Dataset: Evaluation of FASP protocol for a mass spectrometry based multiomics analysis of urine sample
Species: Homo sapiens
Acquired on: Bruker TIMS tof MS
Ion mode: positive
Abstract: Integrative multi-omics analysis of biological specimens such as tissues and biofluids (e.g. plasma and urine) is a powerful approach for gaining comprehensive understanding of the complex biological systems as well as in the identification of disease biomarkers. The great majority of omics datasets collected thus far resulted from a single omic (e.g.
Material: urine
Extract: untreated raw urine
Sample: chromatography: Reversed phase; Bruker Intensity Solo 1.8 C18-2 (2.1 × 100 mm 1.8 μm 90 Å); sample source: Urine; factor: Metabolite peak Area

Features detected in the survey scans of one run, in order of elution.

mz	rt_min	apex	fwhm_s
343.157	6.30	2.1e3	6
209.125	6.31	9.7e3	5
229.152	6.31	9.0e3	5
360.196	6.31	5.4e3	5
223.139	6.31	4.5e3	6
61.009	6.31	2.7e3	5
312.176	6.31	2.7e3	6
283.072	6.31	1.8e3	6
70.064	6.32	6.0e3	6
86.095	6.32	5.9e3	7
352.144	6.32	2.9e3	7
277.151	6.32	2.8e3	5
177.052	6.32	2.5e3	5
195.063	6.32	2.4e3	6
83.048	6.32	2.3e3	10
136.074	6.32	1.9e3	6
60.043	6.32	1.9e3	6
263.099	6.33	8.4e3	6
272.053	6.33	6.2e3	7
72.080	6.33	3.8e3	9
393.074	6.33	3.6e3	6
312.151	6.33	3.4e3	5
106.048	6.33	3.0e3	4
244.024	6.33	2.9e3	5
91.053	6.33	2.6e3	7
70.028	6.33	2.5e3	6
357.172	6.33	2.0e3	5
259.107	6.33	1.9e3	7
186.055	6.33	1.8e3	7
245.089	6.34	9.1e3	6
204.066	6.34	6.0e3	6
217.095	6.34	4.4e3	5
224.089	6.34	2.8e3	7
269.146	6.34	2.3e3	6
230.009	6.34	2.0e3	4
655.335	6.34	1.8e3	5
325.173	6.34	1.8e3	5
352.181	6.34	1.8e3	4
250.071	6.35	8.7e3	7
232.061	6.35	5.4e3	6
274.107	6.35	4.5e3	5
453.181	6.35	3.4e3	6
211.105	6.35	3.0e3	13
227.126	6.35	2.7e3	6
267.120	6.35	2.7e3	7
229.115	6.35	2.5e3	6
363.160	6.35	1.9e3	6
257.081	6.35	1.8e3	4
261.121	6.36	7.6e3	6
150.053	6.36	4.5e3	6
344.177	6.36	3.8e3	8
403.154	6.36	3.1e3	6
383.180	6.36	2.7e3	6
348.064	6.36	2.4e3	5
339.066	6.36	2.0e3	12
428.114	6.36	1.8e3	6
337.098	6.36	1.8e3	6
266.171	6.36	1.7e3	5
228.156	6.37	5.9e3	4
245.183	6.37	3.1e3	9
309.137	6.37	2.6e3	6
282.141	6.37	2.1e3	6
358.141	6.37	1.8e3	9
288.159	6.37	1.8e3	6
210.146	6.38	3.4e3	4
218.172	6.38	3.2e3	4
116.069	6.38	2.8e3	29
333.077	6.38	2.5e3	7
283.125	6.38	2.1e3	6
135.053	6.39	8.0e3	7
265.116	6.39	4.7e3	5
130.048	6.39	3.4e3	7
354.150	6.39	2.9e3	4
396.123	6.39	2.2e3	6
200.161	6.39	2.1e3	5
348.233	6.40	5.9e3	5
203.040	6.40	4.9e3	6
314.155	6.40	4.4e3	5
382.108	6.40	2.5e3	6
328.156	6.41	6.2e3	5
162.020	6.41	5.4e3	6
251.045	6.41	5.3e3	5
311.130	6.41	5.3e3	6
333.047	6.41	4.7e3	5
328.098	6.41	3.7e3	6
206.024	6.41	3.6e3	6
318.097	6.41	2.6e3	6
180.009	6.41	2.5e3	5
195.110	6.41	2.5e3	5
362.212	6.41	2.1e3	4
233.125	6.41	2.1e3	10
269.055	6.42	6.5e3	6
269.110	6.42	4.1e3	6
330.223	6.42	3.0e3	5
293.055	6.42	2.7e3	6
431.113	6.42	1.8e3	13
288.177	6.42	1.8e3	6
152.068	6.43	4.4e3	6
51.022	6.44	7.5e3	8
279.097	6.44	4.6e3	5
207.062	6.45	7.7e3	5
332.129	6.45	4.7e3	7
327.195	6.45	4.3e3	5
309.052	6.45	3.3e3	9
227.135	6.45	2.9e3	5
118.063	6.45	2.0e3	6
160.095	6.45	1.8e3	13
85.027	6.46	2.2e3	6
257.182	6.47	2.0e3	4
349.178	6.47	1.8e3	6
334.135	6.48	3.6e3	6
251.135	6.48	2.4e3	5
61.039	6.49	6.2e3	13
146.058	6.49	6.1e3	6
313.081	6.49	5.2e3	7
345.233	6.49	5.0e3	4
153.053	6.49	3.8e3	7
370.108	6.49	3.4e3	7
371.260	6.49	2.9e3	5
212.089	6.49	2.3e3	6
199.057	6.49	1.9e3	5
401.197	6.50	5.1e3	6
629.713	6.50	4.2e3	4
290.192	6.50	3.1e3	8
287.193	6.50	2.8e3	5
405.128	6.50	2.8e3	9
408.183	6.50	2.1e3	3
194.078	6.51	9.8e3	6
295.110	6.51	9.6e3	5
261.120	6.51	8.9e3	6
565.192	6.51	7.3e3	4
260.088	6.51	5.1e3	6
392.090	6.51	1.8e3	7
286.136	6.52	2.6e3	6
257.146	6.53	6.1e3	6
275.156	6.53	2.2e3	6
463.125	6.53	2.2e3	8
239.136	6.53	2.1e3	2
318.132	6.53	1.8e3	6
297.138	6.53	1.8e3	6
63.022	6.54	6.0e3	5
61.006	6.54	5.2e3	5
116.047	6.54	4.4e3	6
62.014	6.54	4.1e3	6
205.094	6.54	3.4e3	6
260.055	6.54	3.4e3	5
357.123	6.54	3.1e3	8
230.077	6.54	3.0e3	7
81.032	6.54	3.0e3	7
286.067	6.54	2.4e3	6
291.168	6.54	2.1e3	5
227.125	6.54	2.0e3	11
511.197	6.54	1.8e3	5
471.286	6.54	1.7e3	6
304.077	6.55	9.4e3	6
322.088	6.55	7.7e3	6
229.070	6.55	7.1e3	6
304.207	6.55	6.4e3	5
164.068	6.55	6.0e3	6
390.134	6.55	4.7e3	6
409.155	6.55	4.5e3	14
259.097	6.55	4.2e3	5
245.182	6.55	3.5e3	5
259.163	6.55	2.1e3	6
199.094	6.55	2.1e3	6
176.068	6.55	1.7e3	7
197.078	6.55	1.7e3	12
222.084	6.56	5.6e3	6
164.035	6.56	4.2e3	7
346.217	6.56	2.9e3	10
221.078	6.56	1.9e3	8
395.090	6.57	4.6e3	6
442.149	6.57	3.3e3	10
363.158	6.57	3.3e3	6
208.094	6.57	3.2e3	7
268.161	6.57	2.5e3	5
358.200	6.57	2.3e3	5
147.053	6.57	2.3e3	7
326.168	6.57	5.0e3	10
254.099	6.57	3.6e3	6
163.036	6.57	2.7e3	6
229.151	6.57	2.1e3	6
427.162	6.57	1.9e3	6
197.088	6.57	1.8e3	5
319.098	6.58	8.6e3	6
407.215	6.58	7.1e3	4
255.130	6.58	4.1e3	6
249.120	6.58	3.3e3	6
405.181	6.58	3.2e3	5
250.108	6.58	3.0e3	6
286.197	6.58	2.4e3	5
323.149	6.58	2.2e3	5
433.260	6.59	8.5e3	4
310.124	6.59	5.1e3	5
272.089	6.59	5.0e3	6
391.152	6.59	4.1e3	7
209.125	6.59	3.3e3	6
451.122	6.59	2.3e3	6
122.025	6.59	2.3e3	5
169.131	6.59	1.7e3	6
